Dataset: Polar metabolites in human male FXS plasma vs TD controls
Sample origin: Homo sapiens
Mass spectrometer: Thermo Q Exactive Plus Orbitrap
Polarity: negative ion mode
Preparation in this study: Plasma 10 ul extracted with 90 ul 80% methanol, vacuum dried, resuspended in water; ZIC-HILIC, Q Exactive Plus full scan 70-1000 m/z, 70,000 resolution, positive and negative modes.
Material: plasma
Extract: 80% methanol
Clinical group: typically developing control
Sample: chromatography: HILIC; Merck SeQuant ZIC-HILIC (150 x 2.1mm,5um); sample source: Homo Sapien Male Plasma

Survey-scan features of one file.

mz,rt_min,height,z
96.044,4.62,1.0e5,-
217.108,4.62,9.8e4,-
244.084,4.62,9.1e4,-
153.066,4.62,8.9e4,-
189.089,4.62,8.7e4,-
216.052,4.62,8.2e4,-
217.084,4.62,7.6e4,-
280.095,4.62,7.0e4,-
199.098,4.62,6.9e4,-
258.100,4.62,6.9e4,-
215.068,4.62,6.8e4,-
206.068,4.62,6.8e4,-
214.109,4.62,6.8e4,-
254.105,4.62,6.7e4,-
188.093,4.64,1.6e5,-
205.073,4.64,1.5e5,-
223.097,4.64,1.4e5,-
213.078,4.64,1.4e5,-
113.047,4.64,1.2e5,-
201.089,4.64,1.2e5,-
117.045,4.64,1.2e5,-
108.032,4.64,1.1e5,-
180.077,4.64,1.0e5,-
149.071,4.64,7.5e4,-
220.083,4.64,7.5e4,-
146.046,4.64,7.2e4,-
204.052,4.64,6.6e4,-
166.017,4.66,6.2e5,-
171.077,4.66,3.9e5,-
171.040,4.66,3.1e5,-
163.039,4.66,1.5e5,-
109.028,4.66,9.6e4,-
296.126,4.66,6.8e4,-
130.050,4.69,4.0e5,-
203.067,4.69,1.4e5,-
169.061,4.69,1.2e5,-
123.901,4.69,8.5e4,-
120.011,4.69,8.1e4,-
122.054,4.69,7.4e4,-
327.024,4.69,7.6e4,-
144.066,4.71,1.5e5,-
100.003,4.71,1.3e5,-
251.105,4.71,1.2e5,-
149.054,4.71,9.6e4,-
192.077,4.71,8.5e4,-
130.013,4.73,1.5e5,-
164.035,4.73,7.4e4,-
425.121,4.74,1.7e5,1
355.016,4.74,1.1e5,-
343.073,4.76,4.2e5,-
196.028,4.76,2.2e5,-
170.081,4.76,8.2e4,-
180.066,4.76,8.1e4,-
193.090,4.76,7.4e4,-
154.050,4.76,6.5e4,-
306.058,4.76,1.7e5,1
142.050,4.78,2.2e5,-
122.024,4.81,1.9e5,-
167.034,4.81,1.0e5,-
170.046,4.81,9.3e4,-
555.239,4.81,9.0e4,1
569.255,4.81,8.6e4,1
221.068,4.81,6.6e4,-
170.091,4.83,6.7e5,-
408.142,4.83,6.1e5,1
279.039,4.83,6.0e5,1
147.044,4.83,5.7e5,-
110.023,4.83,2.9e5,-
152.034,4.83,8.9e4,-
326.125,4.83,6.9e4,1
351.133,4.85,2.4e5,-
344.076,4.85,8.7e4,-
410.158,4.86,9.9e4,-
416.015,4.88,8.5e4,1
129.038,4.88,8.5e4,-
137.986,4.88,7.4e4,-
225.113,4.88,7.2e4,-
245.078,4.88,3.5e5,1
381.007,4.90,1.1e5,-
95.013,4.90,8.4e4,-
375.160,4.90,6.7e4,-
263.023,4.91,2.1e5,1
104.024,4.92,1.6e5,-
115.014,4.92,1.4e5,-
172.051,4.92,1.1e5,-
108.032,4.92,1.1e5,-
190.061,4.92,1.0e5,-
187.073,4.92,1.0e5,-
180.077,4.92,9.9e4,-
172.070,4.92,9.9e4,-
158.054,4.92,9.5e4,-
174.041,4.92,8.8e4,-
207.088,4.92,8.7e4,-
84.019,4.92,8.2e4,-
281.055,4.92,8.0e4,-
192.066,4.92,7.6e4,-
104.042,4.92,7.3e4,-
168.041,4.92,7.3e4,-
197.045,4.95,1.5e5,-
115.029,4.95,8.6e4,-
